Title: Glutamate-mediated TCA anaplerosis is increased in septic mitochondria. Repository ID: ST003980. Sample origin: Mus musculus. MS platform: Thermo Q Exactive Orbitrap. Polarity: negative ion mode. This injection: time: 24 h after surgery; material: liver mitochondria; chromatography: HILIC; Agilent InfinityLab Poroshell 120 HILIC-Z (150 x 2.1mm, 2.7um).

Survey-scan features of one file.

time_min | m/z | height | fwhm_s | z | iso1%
30.69 | 728.612 | 4.4e5 | 14 | - | -
30.70 | 339.200 | 2.8e6 | 9 | - | -
30.71 | 344.281 | 2.5e5 | 6 | - | -
30.72 | 143.108 | 4.3e5 | 8 | - | -
30.72 | 337.198 | 2.5e5 | 5 | - | -
30.73 | 319.228 | 2.2e6 | 9 | 1 | 24
30.73 | 417.334 | 3.7e5 | 12 | - | -
30.73 | 812.532 | 2.3e5 | 101 | - | -
30.74 | 569.480 | 3.8e6 | 6 | 1 | 38
30.74 | 325.197 | 3.0e5 | 5 | - | -
30.74 | 627.503 | 2.0e5 | 7 | - | -
30.75 | 125.097 | 3.4e6 | 6 | 1 | 7
30.75 | 343.228 | 1.2e6 | 9 | 1 | 22
30.75 | 203.129 | 1.0e6 | 6 | 1 | 14
30.75 | 323.200 | 8.6e5 | 6 | - | -
30.75 | 347.245 | 7.8e5 | 6 | 1 | 22
30.75 | 557.290 | 2.0e5 | 5 | - | -
30.77 | 494.434 | 2.0e5 | 5 | - | -
30.77 | 483.274 | 2.0e5 | 5 | - | -
30.78 | 324.203 | 2.0e5 | 7 | - | -
30.79 | 269.213 | 4.3e6 | 6 | 1 | 15
30.79 | 337.287 | 2.3e5 | 8 | - | -
30.79 | 397.308 | 2.2e5 | 7 | - | -
30.81 | 327.255 | 5.5e5 | 6 | - | -
30.81 | 550.460 | 2.9e5 | 6 | 1 | 33
30.82 | 526.460 | 3.4e5 | 15 | 1 | 40
30.82 | 458.406 | 2.9e5 | 14 | - | -
30.82 | 653.302 | 2.6e5 | 5 | 1 | 39
30.82 | 512.445 | 2.0e5 | 6 | - | -
30.83 | 297.244 | 3.1e6 | 8 | 1 | 18
30.83 | 413.376 | 2.9e6 | 7 | 1 | 26
30.83 | 533.290 | 4.3e5 | 5 | 1 | 29
30.84 | 340.204 | 2.0e6 | 8 | - | -
30.85 | 337.206 | 2.5e6 | 5 | 1 | 19
30.85 | 362.238 | 1.6e6 | 5 | 1 | 19
30.85 | 457.402 | 1.1e6 | 15 | - | -
30.85 | 353.216 | 3.9e5 | 38 | 1 | 24
30.85 | 403.196 | 2.3e5 | 10 | - | -
30.87 | 597.306 | 3.4e5 | 5 | 1 | 29
30.87 | 441.287 | 3.0e5 | 5 | 1 | 26
